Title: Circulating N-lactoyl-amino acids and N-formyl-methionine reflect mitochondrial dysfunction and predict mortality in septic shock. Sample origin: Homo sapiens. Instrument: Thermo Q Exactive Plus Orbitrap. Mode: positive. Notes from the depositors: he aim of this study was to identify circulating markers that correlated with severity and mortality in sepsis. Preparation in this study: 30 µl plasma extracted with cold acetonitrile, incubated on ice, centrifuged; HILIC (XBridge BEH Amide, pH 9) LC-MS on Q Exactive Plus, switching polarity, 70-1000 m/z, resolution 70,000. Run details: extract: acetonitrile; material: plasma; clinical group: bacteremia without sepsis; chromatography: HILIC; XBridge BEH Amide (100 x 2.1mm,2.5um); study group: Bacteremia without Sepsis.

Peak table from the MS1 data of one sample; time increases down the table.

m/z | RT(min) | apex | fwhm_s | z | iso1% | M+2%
167.056 | 3.05 | 9.7e4 | 11 | - | - | -
202.107 | 3.05 | 8.9e4 | 16 | - | - | -
687.226 | 3.05 | 8.8e4 | 11 | - | - | -
201.021 | 3.07 | 5.7e5 | 11 | - | - | -
122.081 | 3.07 | 2.8e5 | 37 | - | - | -
257.149 | 3.07 | 1.8e5 | 11 | - | - | -
279.132 | 3.07 | 1.4e5 | 7 | - | - | -
312.116 | 3.07 | 1.1e5 | 8 | - | - | -
104.992 | 3.07 | 1.1e5 | 17 | - | - | -
500.178 | 3.07 | 8.5e4 | 10 | - | - | -
609.186 | 3.07 | 8.2e4 | 6 | - | - | -
387.148 | 3.07 | 7.7e4 | 11 | - | - | -
181.061 | 3.07 | 7.6e4 | 10 | - | - | -
494.083 | 3.09 | 1.4e6 | 8 | 1 | 21 | 3
510.057 | 3.09 | 3.7e5 | 8 | 1 | 19 | -
586.359 | 3.09 | 2.2e5 | 7 | 1 | 35 | -
149.071 | 3.09 | 2.2e5 | 10 | - | - | -
228.032 | 3.09 | 1.3e5 | 11 | - | - | -
435.089 | 3.09 | 1.3e5 | 11 | - | - | -
398.078 | 3.09 | 1.0e5 | 6 | - | - | -
182.081 | 3.09 | 8.8e4 | 13 | - | - | -
175.002 | 3.11 | 3.1e5 | 5 | - | - | -
480.209 | 3.11 | 2.4e5 | 5 | - | - | -
647.426 | 3.11 | 1.2e5 | 5 | - | - | -
174.102 | 3.11 | 1.1e5 | 7 | - | - | -
608.341 | 3.11 | 1.0e5 | 5 | - | - | -
157.097 | 3.11 | 9.5e4 | 12 | - | - | -
457.070 | 3.11 | 9.4e4 | 10 | - | - | -
334.151 | 3.13 | 7.2e5 | 5 | - | - | -
148.076 | 3.13 | 5.1e5 | 6 | - | - | -
165.078 | 3.13 | 3.4e5 | 5 | - | - | -
583.756 | 3.13 | 2.6e5 | 11 | - | - | -
151.075 | 3.13 | 1.9e5 | 7 | - | - | -
273.084 | 3.13 | 1.6e5 | 5 | - | - | -
224.029 | 3.13 | 1.5e5 | 6 | - | - | -
191.118 | 3.13 | 1.1e5 | 8 | - | - | -
181.099 | 3.13 | 1.1e5 | 6 | - | - | -
297.073 | 3.13 | 7.7e4 | 11 | - | - | -
167.081 | 3.13 | 7.7e4 | 34 | - | - | -
247.144 | 3.15 | 1.4e6 | 11 | 1 | 15 | -
313.133 | 3.15 | 6.0e5 | 23 | - | - | -
311.171 | 3.15 | 4.4e5 | 5 | - | - | -
138.043 | 3.15 | 3.6e5 | 5 | - | - | -
641.307 | 3.15 | 1.8e5 | 4 | - | - | -
186.076 | 3.15 | 9.3e4 | 5 | - | - | -
396.162 | 3.17 | 1.2e6 | 5 | - | - | -
332.243 | 3.17 | 9.4e5 | 13 | 1 | 21 | -
257.113 | 3.17 | 8.5e5 | 11 | 1 | 17 | -
176.070 | 3.17 | 5.3e5 | 11 | - | - | -
563.379 | 3.17 | 4.6e5 | 7 | 1 | 29 | -
138.055 | 3.17 | 2.6e5 | 9 | - | - | -
402.284 | 3.17 | 2.4e5 | 14 | 1 | 33 | -
306.170 | 3.17 | 2.1e5 | 11 | - | - | -
274.201 | 3.17 | 1.9e5 | 12 | - | - | -
152.107 | 3.17 | 1.6e5 | 5 | - | - | -
251.102 | 3.17 | 1.5e5 | 11 | - | - | -
370.171 | 3.19 | 7.6e5 | 10 | - | - | -
113.034 | 3.19 | 3.6e5 | 7 | - | - | -
158.117 | 3.19 | 2.9e5 | 3 | - | - | -
696.312 | 3.19 | 1.6e5 | 7 | - | - | -
303.108 | 3.19 | 1.6e5 | 8 | - | - | -
193.163 | 3.21 | 2.0e5 | 5 | - | - | -
586.163 | 3.21 | 1.8e5 | 6 | - | - | -
81.033 | 3.21 | 1.4e5 | 11 | - | - | -
307.065 | 3.23 | 4.8e5 | 7 | - | - | -
227.110 | 3.25 | 7.0e5 | 7 | - | - | -
371.166 | 3.25 | 5.5e5 | 10 | - | - | -
452.072 | 3.25 | 3.5e5 | 8 | - | - | -
194.006 | 3.25 | 1.8e5 | 6 | - | - | -
71.048 | 3.25 | 1.6e5 | 12 | - | - | -
208.133 | 3.25 | 1.4e5 | 7 | - | - | -
172.119 | 3.27 | 1.0e6 | 12 | - | - | -
152.022 | 3.27 | 7.6e5 | 10 | - | - | -
100.075 | 3.27 | 5.6e5 | 14 | - | - | -
112.050 | 3.27 | 4.8e5 | 13 | - | - | -
258.108 | 3.27 | 3.2e5 | 8 | - | - | -
155.092 | 3.27 | 2.9e5 | 12 | - | - | -
420.124 | 3.27 | 2.4e5 | 6 | - | - | -
72.044 | 3.27 | 1.2e5 | 14 | - | - | -
71.170 | 3.27 | 8.1e4 | 13 | - | - | -
339.141 | 3.29 | 1.3e6 | 10 | 1 | 16 | -
99.043 | 3.29 | 5.4e5 | 10 | - | - | -
248.058 | 3.29 | 1.9e5 | 15 | - | - | -
256.300 | 3.29 | 1.8e5 | 58 | - | - | -
302.196 | 3.29 | 1.7e5 | 15 | - | - | -
759.285 | 3.29 | 1.3e5 | 20 | - | - | -
279.131 | 3.31 | 8.6e5 | 8 | - | - | -
226.082 | 3.31 | 6.6e5 | 14 | - | - | -
603.265 | 3.31 | 4.3e5 | 7 | 1 | 44 | -
490.206 | 3.31 | 3.2e5 | 35 | - | - | -
86.070 | 3.31 | 2.9e5 | 7 | - | - | -
114.086 | 3.33 | 7.2e5 | 10 | - | - | -
86.071 | 3.33 | 5.7e5 | 10 | - | - | -
302.138 | 3.33 | 4.5e5 | 8 | - | - | -
284.185 | 3.33 | 4.1e5 | 13 | - | - | -
330.227 | 3.33 | 3.7e5 | 12 | - | - | -
507.162 | 3.35 | 1.9e5 | 32 | - | - | -
626.388 | 3.35 | 1.3e5 | 6 | - | - | -
137.083 | 3.37 | 8.1e5 | 9 | - | - | -
585.160 | 3.37 | 6.3e5 | 19 | 1 | 27 | -
